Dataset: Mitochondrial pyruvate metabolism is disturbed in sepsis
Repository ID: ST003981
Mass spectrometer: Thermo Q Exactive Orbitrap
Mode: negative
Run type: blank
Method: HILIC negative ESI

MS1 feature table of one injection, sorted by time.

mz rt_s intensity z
477.310 1834 5.2e5 -
415.353 1835 4.9e5 -
463.317 1835 4.9e5 -
700.731 1835 4.3e5 -
492.405 1835 3.7e5 -
610.675 1835 3.3e5 -
393.292 1835 8.7e5 -
585.640 1835 7.1e5 -
486.391 1836 7.6e5 -
441.332 1836 3.4e5 -
502.414 1836 8.0e5 -
209.067 1836 3.2e5 -
526.459 1837 3.3e6 -
407.310 1837 4.2e5 -
462.346 1837 4.0e5 -
900.777 1837 3.9e5 -
393.293 1837 9.1e5 -
475.167 1837 4.2e5 -
408.358 1838 6.7e5 -
527.462 1839 9.8e5 -
569.510 1839 8.4e5 -
340.284 1839 4.7e5 -
230.175 1839 3.8e5 -
251.351 1839 3.4e5 -
452.337 1839 3.3e5 -
573.492 1839 3.2e5 -
468.380 1839 1.1e6 1
213.074 1839 5.0e5 -
369.274 1840 1.5e6 1
559.477 1840 6.1e5 -
497.432 1840 3.4e5 -
212.080 1840 4.1e5 -
99.009 1841 7.4e5 -
354.282 1841 3.6e5 -
113.061 1841 3.2e5 -
241.217 1842 6.6e6 -
172.098 1842 3.7e6 1
424.342 1842 1.7e6 1
338.268 1842 7.6e5 -
285.254 1842 3.6e5 -
213.169 1842 3.6e5 -
217.071 1842 3.4e5 -
407.309 1843 4.3e5 -
212.070 1843 4.6e5 -
568.506 1844 2.3e6 -
242.220 1844 1.2e6 -
403.316 1844 9.4e5 -
125.097 1844 7.4e5 -
465.406 1844 5.3e5 -
407.309 1844 4.4e5 -
483.380 1845 2.6e6 1
393.293 1845 8.3e5 -
212.080 1845 4.5e5 -
873.748 1845 3.9e5 -
428.393 1845 4.2e6 1
417.332 1845 2.8e6 1
759.664 1845 1.5e6 1
466.437 1845 1.5e6 1
353.268 1845 1.1e6 1
525.427 1845 3.5e5 -
99.009 1846 8.2e5 -
213.074 1846 5.5e5 -
773.679 1846 4.4e5 1
593.510 1846 4.2e5 -
423.358 1847 6.0e5 -
469.456 1847 3.8e5 -
355.294 1847 7.0e6 1
254.248 1847 2.8e6 1
299.269 1847 1.4e6 1
324.253 1847 5.6e5 -
384.172 1847 4.8e5 -
479.348 1847 3.2e5 -
530.370 1848 1.7e6 -
223.028 1848 6.7e5 -
318.242 1849 4.0e6 1
239.059 1849 1.8e6 -
592.506 1849 1.1e6 -
468.453 1849 1.1e6 -
393.293 1849 8.2e5 -
322.273 1849 4.7e5 -
509.394 1849 3.6e5 -
346.237 1849 3.4e5 -
384.321 1849 8.4e5 -
286.238 1849 7.9e5 -
499.338 1849 6.1e5 -
531.373 1849 5.5e5 -
554.455 1849 3.9e5 -
382.295 1851 2.9e6 1
165.041 1851 7.8e5 -
473.282 1851 4.6e6 1
444.343 1851 1.4e6 -
409.342 1851 8.7e5 -
359.289 1852 1.3e6 1
443.304 1852 3.9e5 -
213.074 1853 5.2e5 -
600.532 1853 4.9e5 -
407.327 1854 8.4e5 -
212.080 1854 4.0e5 -
469.383 1854 3.2e5 -
283.274 1855 3.5e5 -
411.358 1855 3.4e5 -
393.293 1855 8.6e5 -
471.380 1856 6.6e5 -
225.197 1856 4.4e5 -
98.061 1856 3.4e5 -
384.177 1856 4.9e5 -
341.315 1856 4.0e5 -
172.134 1857 3.5e5 -
429.333 1857 3.9e5 -
570.522 1858 1.0e6 -
299.258 1858 6.9e5 -
439.353 1858 4.1e5 -
574.525 1858 3.5e5 -
401.337 1859 1.6e6 1
501.442 1859 6.6e5 -
442.364 1859 5.4e5 -
486.427 1859 4.7e5 -
510.500 1859 4.5e5 -
585.493 1859 3.3e5 -
253.216 1859 7.5e6 -
393.293 1859 9.4e5 -
379.368 1859 6.4e5 -
564.475 1859 5.7e5 -
481.400 1859 5.1e5 -
407.309 1859 4.5e5 -
573.521 1860 9.4e5 -
455.348 1860 8.4e5 -
507.417 1860 3.7e5 -
317.210 1860 4.0e5 -
346.285 1861 1.3e6 -
312.253 1861 5.3e5 -
212.080 1861 4.0e5 -
393.292 1861 8.1e5 -
323.152 1862 1.0e6 -
314.269 1863 7.1e5 -
383.173 1863 4.7e6 -
397.306 1863 1.4e6 1
388.295 1863 5.8e5 -
414.285 1863 4.3e5 -
571.525 1863 3.9e5 -
552.438 1863 3.5e5 -
254.220 1864 1.2e6 -
448.317 1864 7.9e5 -
213.074 1864 5.5e5 -
407.309 1864 4.9e5 -
385.170 1864 4.8e5 -
469.401 1864 3.8e5 -
376.320 1866 7.7e5 -
341.268 1867 3.6e5 -
759.664 1870 1.6e6 1
491.348 1870 3.4e5 -
254.248 1871 4.4e6 1
393.293 1871 8.6e5 -
873.748 1871 6.8e5 1
212.069 1871 6.0e5 -
483.416 1872 6.7e5 1
773.679 1872 6.7e5 1
579.475 1872 4.8e5 -
509.394 1872 4.3e5 -
415.353 1873 3.7e5 -
212.070 1874 6.4e5 -
440.320 1874 3.2e5 -
241.217 1874 7.9e6 1
393.293 1875 9.1e5 -
454.353 1875 6.4e5 -
460.383 1875 3.3e5 -
212.080 1876 4.5e5 -
556.386 1877 1.9e6 1
393.292 1877 8.6e5 -
407.308 1877 3.7e5 -
459.379 1878 1.1e6 -
447.343 1878 5.8e5 -
439.317 1878 1.3e6 -
269.259 1879 5.4e5 -
212.080 1879 5.1e5 -
472.375 1879 4.6e5 -
357.310 1879 4.2e5 -
115.923 1879 3.3e5 -
425.337 1880 3.4e6 1
346.284 1881 1.5e6 -
443.348 1881 6.9e5 -
363.276 1881 5.5e5 -
461.314 1881 3.8e5 -
628.363 1881 3.5e5 -
171.122 1881 3.3e5 -
387.321 1882 4.9e6 1
339.300 1882 2.2e6 1
267.243 1882 1.9e6 1
341.279 1882 8.5e5 -
327.300 1882 4.9e5 -
541.305 1882 4.0e5 -
493.364 1882 1.2e6 1
411.322 1883 8.1e5 -
445.363 1883 3.4e5 -
407.309 1883 4.6e5 -
170.119 1884 3.2e6 -
337.284 1884 2.2e6 -
556.434 1884 9.4e5 -
532.389 1884 8.5e5 -
610.517 1884 4.7e5 -
